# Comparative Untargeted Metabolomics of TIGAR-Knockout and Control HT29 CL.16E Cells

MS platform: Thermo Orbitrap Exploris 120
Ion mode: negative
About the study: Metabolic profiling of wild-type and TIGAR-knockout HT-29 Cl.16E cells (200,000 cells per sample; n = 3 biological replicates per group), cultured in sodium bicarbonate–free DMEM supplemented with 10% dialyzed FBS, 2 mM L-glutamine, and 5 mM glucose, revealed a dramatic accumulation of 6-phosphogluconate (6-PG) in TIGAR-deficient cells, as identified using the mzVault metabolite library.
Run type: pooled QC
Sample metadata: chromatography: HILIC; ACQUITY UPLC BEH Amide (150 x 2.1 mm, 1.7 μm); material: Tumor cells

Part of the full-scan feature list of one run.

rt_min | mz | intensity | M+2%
5.36 | 114.0197 | 2.2e6 | -
5.36 | 246.9681 | 1.7e6 | -
5.36 | 543.0633 | 1.7e6 | -
5.36 | 314.0416 | 1.1e6 | -
5.36 | 618.1123 | 8.8e5 | -
5.36 | 880.1745 | 8.0e5 | -
5.36 | 635.1390 | 7.4e5 | -
5.36 | 637.0797 | 6.8e5 | -
5.36 | 467.0794 | 6.8e5 | -
5.36 | 649.0777 | 6.7e5 | -
5.36 | 485.0577 | 5.7e5 | -
5.36 | 95.0251 | 5.6e5 | -
5.36 | 474.0586 | 5.3e5 | -
5.36 | 588.0333 | 5.0e5 | -
5.37 | 113.0357 | 4.7e6 | -
5.37 | 112.9611 | 1.9e6 | -
5.37 | 138.9801 | 1.8e6 | -
5.37 | 608.0974 | 9.8e5 | -
5.37 | 216.9575 | 8.0e5 | -
5.37 | 153.0282 | 6.0e5 | -
5.37 | 373.0104 | 5.9e5 | -
5.37 | 229.0119 | 2.1e6 | -
5.37 | 194.9059 | 1.9e6 | -
5.37 | 468.9987 | 1.3e6 | -
5.37 | 614.1005 | 6.1e5 | -
5.37 | 211.0014 | 5.4e5 | -
5.37 | 320.0559 | 1.6e6 | -
5.37 | 798.0654 | 5.9e5 | -
5.38 | 300.0490 | 3.2e6 | 30
5.38 | 524.0800 | 2.4e6 | -
5.38 | 776.0835 | 5.7e5 | -
5.38 | 132.0496 | 5.3e5 | -
5.38 | 132.0302 | 3.9e6 | -
5.38 | 133.0143 | 2.9e6 | -
5.39 | 343.0906 | 1.9e6 | -
5.39 | 101.0244 | 8.2e5 | -
5.39 | 777.1589 | 7.6e5 | -
5.39 | 511.0736 | 5.8e5 | -
5.39 | 284.0976 | 5.7e5 | -
5.40 | 250.0211 | 7.1e5 | -
5.40 | 237.0074 | 6.2e5 | -
5.40 | 183.9675 | 1.6e6 | -
5.40 | 945.3416 | 1.4e6 | -
5.41 | 341.0974 | 5.5e6 | -
5.41 | 472.1672 | 3.6e6 | -
5.41 | 120.9809 | 2.9e6 | -
5.41 | 603.2370 | 1.7e6 | -
5.41 | 283.1136 | 1.6e6 | -
5.41 | 734.3065 | 9.4e5 | -
5.41 | 865.3760 | 6.6e5 | -
5.41 | 261.1317 | 5.8e5 | -
5.41 | 683.2032 | 3.8e6 | 4
5.41 | 814.2728 | 2.2e6 | 5
5.41 | 494.1491 | 6.6e5 | -
5.41 | 606.0742 | 6.5e5 | -
5.41 | 152.0441 | 4.9e5 | -
5.42 | 1025.3080 | 1.4e6 | -
5.42 | 574.1159 | 1.2e6 | -
5.42 | 363.0794 | 9.3e5 | -
5.42 | 705.1852 | 4.8e5 | -
5.42 | 894.2389 | 2.8e6 | 7
5.42 | 74.0247 | 1.4e6 | -
5.42 | 308.0055 | 6.0e5 | -
5.42 | 959.7733 | 5.7e5 | -
5.42 | 158.9253 | 1.1e6 | -
5.42 | 200.9472 | 6.3e5 | -
5.42 | 211.0256 | 5.0e5 | -
5.43 | 974.2050 | 2.8e6 | 8
5.43 | 785.1518 | 7.3e5 | -
5.43 | 80.9633 | 5.4e5 | -
5.43 | 176.9359 | 4.5e6 | -
5.43 | 403.0533 | 1.8e6 | -
5.43 | 198.9582 | 7.3e5 | -
5.43 | 868.6876 | 6.1e5 | -
5.44 | 176.9360 | 4.4e6 | -
5.44 | 120.9809 | 4.1e6 | -
5.44 | 501.0305 | 3.6e6 | -
5.44 | 232.0105 | 2.7e6 | -
5.44 | 443.0459 | 2.0e6 | -
5.44 | 654.0824 | 1.4e6 | -
5.44 | 70.2337 | 1.2e6 | -
5.44 | 614.0895 | 1.1e6 | -
5.44 | 865.1179 | 9.4e5 | -
5.44 | 446.0702 | 7.4e5 | -
5.44 | 908.6703 | 7.2e5 | -
5.44 | 481.0307 | 5.9e5 | -
5.44 | 1014.1882 | 5.8e5 | -
5.44 | 271.9843 | 5.7e5 | -
5.44 | 269.9954 | 5.1e5 | -
5.44 | 974.7063 | 5.0e5 | -
5.44 | 288.0059 | 1.4e6 | -
5.44 | 259.0572 | 5.8e5 | -
5.45 | 565.0974 | 1.2e6 | -
5.45 | 776.1329 | 1.1e6 | -
5.45 | 311.9768 | 9.8e5 | -
5.45 | 80.9651 | 6.8e5 | -
5.45 | 198.0327 | 2.0e6 | -
5.45 | 606.0742 | 1.1e6 | -
5.45 | 154.9751 | 8.1e5 | -
5.45 | 401.0153 | 7.0e5 | -
5.45 | 176.5270 | 5.6e5 | -
5.46 | 132.0302 | 2.3e6 | -
5.46 | 136.9645 | 8.4e5 | -
5.46 | 847.1555 | 8.4e5 | -
5.46 | 415.9899 | 4.9e5 | -
5.46 | 300.0490 | 3.5e6 | -
5.46 | 636.1201 | 2.0e6 | -
5.46 | 194.9058 | 1.9e6 | -
5.46 | 306.0402 | 1.5e6 | -
5.46 | 168.9908 | 1.2e6 | -
5.46 | 336.0507 | 1.0e6 | -
5.46 | 438.0205 | 8.7e5 | -
5.46 | 309.0399 | 7.6e5 | -
5.46 | 376.0426 | 7.3e5 | -
5.46 | 355.0583 | 6.4e5 | -
5.46 | 218.0128 | 5.3e5 | -
5.46 | 204.0149 | 5.2e5 | -
5.46 | 378.0258 | 5.0e5 | -
5.46 | 425.0840 | 4.7e6 | -
5.46 | 133.0143 | 3.5e6 | -
5.46 | 236.0234 | 2.4e6 | -
5.46 | 608.0975 | 1.9e6 | -
5.46 | 115.0037 | 1.9e6 | -
5.46 | 294.0150 | 1.2e6 | -
5.46 | 391.0210 | 1.1e6 | -
5.46 | 851.1758 | 9.1e5 | -
5.46 | 447.0661 | 7.7e5 | -
5.46 | 337.0349 | 7.3e5 | -
5.46 | 246.9681 | 7.1e5 | -
5.46 | 275.0885 | 6.9e5 | -
5.46 | 214.9419 | 6.6e5 | -
5.46 | 407.0733 | 4.8e5 | -
5.47 | 338.0665 | 2.9e6 | -
5.47 | 640.1403 | 1.4e6 | -
5.47 | 88.9880 | 9.4e5 | -
5.47 | 512.5736 | 7.7e5 | -
5.47 | 199.0013 | 6.3e5 | -
5.47 | 315.9970 | 6.3e5 | -
5.47 | 232.9524 | 5.1e5 | -
5.47 | 662.1221 | 5.0e5 | -
5.47 | 515.1032 | 4.9e5 | -
5.47 | 304.0371 | 1.4e6 | -
5.47 | 855.1957 | 5.4e5 | -
5.48 | 429.1040 | 5.7e6 | 3
5.48 | 140.0118 | 3.8e6 | -
5.48 | 183.9675 | 1.8e6 | -
5.48 | 367.0783 | 5.3e5 | -
5.48 | 104.0353 | 5.4e6 | -
5.48 | 290.0994 | 4.3e6 | -
5.48 | 236.0305 | 2.7e6 | -
5.48 | 152.9958 | 2.6e6 | -
5.48 | 164.9550 | 2.5e6 | -
5.48 | 451.0860 | 2.4e6 | -
5.48 | 313.9739 | 1.2e6 | -
5.48 | 519.1165 | 1.1e6 | -
5.48 | 228.0643 | 9.5e5 | -
5.48 | 215.0457 | 8.5e5 | -
5.48 | 331.0719 | 6.9e5 | -
5.48 | 859.2157 | 6.6e5 | -
5.48 | 252.0626 | 6.3e5 | -
5.48 | 550.1839 | 5.8e5 | -
5.48 | 252.0045 | 5.7e5 | -
5.48 | 171.0064 | 5.2e5 | -
5.48 | 666.1425 | 5.2e5 | -
5.49 | 194.9058 | 3.5e6 | -
5.49 | 318.0944 | 1.3e6 | -
5.49 | 273.0381 | 1.1e6 | -
5.49 | 243.0622 | 7.4e5 | -
5.49 | 172.9579 | 7.1e5 | -
5.49 | 195.9059 | 5.8e5 | -
5.49 | 305.0640 | 5.7e5 | -
5.49 | 196.9942 | 5.6e5 | -
5.49 | 116.9285 | 5.4e5 | -
5.49 | 114.0561 | 1.4e6 | -
5.49 | 117.0193 | 1.1e6 | -
5.49 | 506.0235 | 9.7e5 | -
5.49 | 339.1993 | 5.7e5 | -
5.49 | 444.0674 | 5.3e5 | -
5.49 | 73.0295 | 5.0e5 | -
5.50 | 154.9751 | 2.2e6 | -
5.50 | 580.1026 | 7.9e5 | -
5.50 | 174.9469 | 3.1e6 | -
5.50 | 196.8948 | 2.0e6 | -
5.50 | 312.0256 | 1.3e6 | -
5.50 | 211.0014 | 1.2e6 | -
5.50 | 334.0076 | 9.1e5 | -
5.50 | 154.9474 | 8.3e5 | -
5.50 | 634.0981 | 7.3e5 | -
5.50 | 272.8832 | 6.7e5 | -
5.50 | 378.1084 | 6.2e5 | -
5.50 | 297.0398 | 5.2e5 | -
5.50 | 205.0354 | 4.9e5 | -
5.50 | 270.9682 | 4.7e5 | -
5.51 | 229.0119 | 5.3e6 | -
5.51 | 176.9359 | 3.5e6 | -
5.51 | 577.0115 | 2.4e6 | 7
5.51 | 234.9137 | 2.3e6 | -
5.51 | 168.9908 | 1.7e6 | -
5.51 | 138.9802 | 1.2e6 | -
5.51 | 613.1103 | 9.5e5 | -
5.51 | 274.8723 | 7.5e5 | -
5.51 | 553.0552 | 6.5e5 | -
5.51 | 135.9451 | 6.2e5 | -
5.51 | 252.9243 | 5.7e5 | -
5.51 | 438.0206 | 5.6e5 | -
5.51 | 403.5551 | 4.8e5 | -
5.51 | 388.9440 | 1.5e6 | -
5.51 | 341.1083 | 1.1e6 | -
5.51 | 158.9253 | 1.3e6 | -
5.51 | 178.8843 | 1.1e6 | -
5.51 | 326.9888 | 8.2e5 | -
5.51 | 198.9178 | 7.4e5 | -
5.52 | 439.0855 | 8.1e5 | -
5.52 | 303.0294 | 6.3e5 | -
5.52 | 632.0948 | 5.7e5 | -
5.52 | 432.9842 | 5.1e5 | -
5.52 | 612.1070 | 3.3e6 | -
5.52 | 197.8950 | 8.1e5 | -
5.53 | 338.0487 | 1.0e6 | -
5.53 | 194.9004 | 6.0e5 | -
5.53 | 225.0518 | 4.7e5 | -
5.53 | 164.9550 | 2.4e6 | -
5.53 | 253.0466 | 1.8e6 | -
5.53 | 178.8843 | 1.5e6 | -
5.53 | 305.5508 | 1.4e6 | -
5.53 | 272.0888 | 1.4e6 | -
5.53 | 708.0901 | 6.7e5 | -
5.53 | 431.0357 | 6.4e5 | -
5.53 | 337.0171 | 6.1e5 | -
5.54 | 553.0916 | 1.3e6 | -
5.54 | 489.0415 | 1.0e6 | -
5.54 | 293.5339 | 6.3e5 | -
5.54 | 295.5476 | 6.0e5 | -
5.54 | 797.1138 | 5.7e5 | -
5.54 | 74.0247 | 4.8e6 | -
5.54 | 588.0750 | 4.4e6 | 6
5.54 | 505.9789 | 2.8e6 | -
5.54 | 393.1081 | 1.0e6 | -
5.54 | 305.5556 | 7.9e5 | -
5.54 | 398.0528 | 6.7e5 | -
5.54 | 252.4859 | 6.5e5 | -
5.55 | 158.9159 | 1.5e6 | -
5.55 | 446.9497 | 9.7e5 | -
5.55 | 166.9750 | 2.3e6 | -
5.55 | 164.9549 | 2.1e6 | -
5.55 | 254.9004 | 1.7e6 | -
5.55 | 261.0728 | 9.4e5 | -
5.55 | 178.9222 | 5.1e5 | -
5.56 | 119.0170 | 5.6e6 | -
5.56 | 76.9700 | 5.0e6 | -
5.56 | 198.9178 | 1.7e6 | -
5.56 | 136.9646 | 1.0e6 | -
5.56 | 300.0491 | 5.5e5 | -
5.56 | 224.9806 | 5.5e5 | -
5.56 | 290.0635 | 5.3e5 | -
5.56 | 310.9576 | 3.9e6 | 4
5.56 | 252.9520 | 2.1e6 | -
5.56 | 198.9833 | 1.1e6 | -
5.56 | 322.9576 | 8.6e5 | -
5.56 | 127.0513 | 8.1e5 | -
5.56 | 581.1342 | 1.5e6 | -
5.56 | 610.7997 | 9.5e5 | -
5.57 | 166.9751 | 4.3e6 | -
5.57 | 577.0114 | 1.7e6 | -
5.57 | 84.4536 | 9.7e5 | -
5.57 | 488.8770 | 8.6e5 | -
5.57 | 173.0091 | 8.2e5 | -
5.57 | 394.8459 | 6.0e5 | -
5.58 | 74.0247 | 1.7e6 | -
5.58 | 210.9918 | 1.1e6 | -
5.58 | 229.0466 | 1.1e6 | -
5.58 | 247.0572 | 6.9e5 | -
5.58 | 406.5423 | 5.5e5 | -
5.59 | 390.8998 | 2.0e6 | -
5.59 | 296.8695 | 1.1e6 | -
5.59 | 73.5672 | 1.1e6 | -
5.59 | 84.0455 | 6.1e5 | -
5.60 | 236.9027 | 5.8e6 | -
5.60 | 174.9469 | 4.8e6 | -
5.60 | 254.9133 | 4.3e6 | -
5.60 | 164.9550 | 2.7e6 | -
5.60 | 956.0320 | 2.3e6 | 10
5.60 | 178.9402 | 1.1e6 | -
5.60 | 203.0822 | 5.6e5 | -
5.60 | 154.9751 | 5.4e6 | -
5.60 | 84.4537 | 2.1e6 | -
5.60 | 638.0307 | 1.5e6 | -
5.60 | 198.9832 | 1.4e6 | -
5.60 | 95.3401 | 5.5e5 | -
5.60 | 196.9761 | 2.4e6 | -
5.60 | 121.0408 | 2.0e6 | -
5.60 | 356.9987 | 9.9e5 | -
5.61 | 202.0788 | 3.2e6 | -
5.61 | 412.8818 | 2.5e6 | -
5.61 | 510.8589 | 6.2e5 | -
5.61 | 428.8558 | 5.6e5 | -
5.61 | 880.0377 | 5.4e5 | -
5.61 | 296.8948 | 5.3e5 | -
5.61 | 259.0225 | 5.4e6 | -
5.61 | 314.9054 | 5.0e6 | -
5.61 | 216.9284 | 3.7e6 | -
5.61 | 198.9179 | 2.1e6 | -
5.61 | 609.1291 | 1.3e6 | -
5.61 | 330.8794 | 9.1e5 | -
5.61 | 316.8691 | 7.6e5 | -
5.61 | 232.9024 | 5.0e5 | -
5.62 | 512.8227 | 5.0e6 | -
5.62 | 334.8797 | 3.7e6 | -
5.62 | 278.9497 | 3.4e6 | -
5.62 | 293.9898 | 5.0e5 | -
5.62 | 346.0552 | 8.3e5 | -
5.63 | 523.9990 | 1.7e6 | -
5.63 | 178.8843 | 1.2e6 | -
5.63 | 533.0361 | 1.1e6 | -
5.64 | 435.0589 | 3.7e6 | 7
5.64 | 119.0170 | 5.6e6 | -
5.64 | 606.0745 | 3.6e6 | -
5.64 | 198.9179 | 3.2e6 | -
5.64 | 198.0327 | 2.6e6 | -
5.64 | 214.0486 | 2.3e6 | -
5.64 | 313.0443 | 1.9e6 | -
5.64 | 330.0403 | 1.3e6 | -
5.64 | 565.0480 | 1.2e6 | -
5.64 | 210.0285 | 1.1e6 | -
5.64 | 457.0409 | 1.1e6 | -
5.64 | 308.0055 | 7.7e5 | -
5.64 | 434.8640 | 6.1e5 | -
5.64 | 555.0181 | 4.9e5 | -
5.64 | 405.9819 | 4.8e5 | -
5.65 | 648.0031 | 1.7e6 | -
5.65 | 320.0559 | 9.4e5 | -
5.65 | 359.0637 | 9.2e5 | -
5.65 | 572.0081 | 7.3e5 | -
5.65 | 146.0459 | 6.0e5 | -
5.65 | 669.9852 | 5.7e5 | -
5.65 | 254.0782 | 5.3e5 | -
5.65 | 338.0800 | 4.9e5 | -
5.65 | 550.0263 | 4.3e6 | 4
5.65 | 272.0889 | 4.3e6 | -
5.65 | 226.0486 | 2.4e6 | -
5.65 | 152.9958 | 2.4e6 | -
5.65 | 905.1059 | 1.0e6 | -
5.65 | 790.1390 | 7.0e5 | -
5.65 | 698.9863 | 5.7e5 | -
5.65 | 683.1246 | 5.4e5 | -
5.65 | 888.1161 | 5.2e5 | -
5.65 | 692.1620 | 2.7e6 | -
5.65 | 512.0160 | 5.4e5 | -
5.65 | 111.0200 | 5.3e5 | -
5.66 | 709.1522 | 3.8e6 | 6
5.66 | 836.1297 | 3.2e6 | 6
5.66 | 164.9550 | 2.4e6 | -
5.66 | 807.1293 | 2.0e6 | -
5.66 | 594.1853 | 2.0e6 | -
5.66 | 113.0244 | 1.7e6 | -
5.66 | 302.1011 | 1.4e6 | -
5.66 | 474.0310 | 1.1e6 | -
5.66 | 89.0244 | 9.6e5 | -
5.66 | 175.0248 | 8.0e5 | -
5.66 | 633.1577 | 5.4e5 | -
5.66 | 949.2640 | 4.7e5 | -
5.66 | 674.6639 | 4.7e5 | -
5.66 | 611.1753 | 5.3e6 | 7
5.66 | 299.1014 | 5.0e6 | -
5.66 | 226.0486 | 3.7e6 | -
5.66 | 513.1984 | 1.9e6 | -
5.66 | 290.5555 | 1.9e6 | -
5.66 | 323.0286 | 1.4e6 | -
5.66 | 442.1246 | 1.2e6 | -
5.66 | 966.2546 | 9.6e5 | -
5.66 | 417.5609 | 9.0e5 | -
5.66 | 292.0723 | 7.8e5 | -
5.66 | 432.0494 | 7.3e5 | -
5.66 | 832.3020 | 6.8e5 | -
5.66 | 839.2209 | 6.6e5 | -
5.66 | 575.1988 | 5.9e5 | -
5.66 | 934.1068 | 4.7e5 | -
5.67 | 152.9959 | 3.9e6 | -
5.67 | 868.2777 | 1.4e6 | -
5.67 | 181.0272 | 1.3e6 | -
5.67 | 192.9883 | 1.2e6 | -
5.67 | 601.0092 | 1.1e6 | -
5.67 | 682.2488 | 6.0e5 | -
5.67 | 225.0518 | 5.8e5 | -
5.67 | 780.2259 | 5.6e5 | -
5.67 | 213.0170 | 5.1e5 | -
5.67 | 281.5502 | 4.7e5 | -
5.67 | 425.1456 | 5.2e6 | -
5.67 | 266.0200 | 8.7e5 | -
5.67 | 445.0528 | 7.3e5 | -
5.67 | 523.1227 | 6.5e5 | -
5.68 | 212.0751 | 6.4e5 | -
5.68 | 352.0926 | 5.6e5 | -
5.69 | 191.0197 | 2.3e6 | -
5.69 | 88.0404 | 2.1e6 | -
5.69 | 302.0518 | 4.7e6 | 2
5.69 | 198.0327 | 1.7e6 | -
5.70 | 320.0623 | 4.0e6 | 2
5.70 | 394.9782 | 2.0e6 | -
5.70 | 240.0514 | 1.6e6 | -
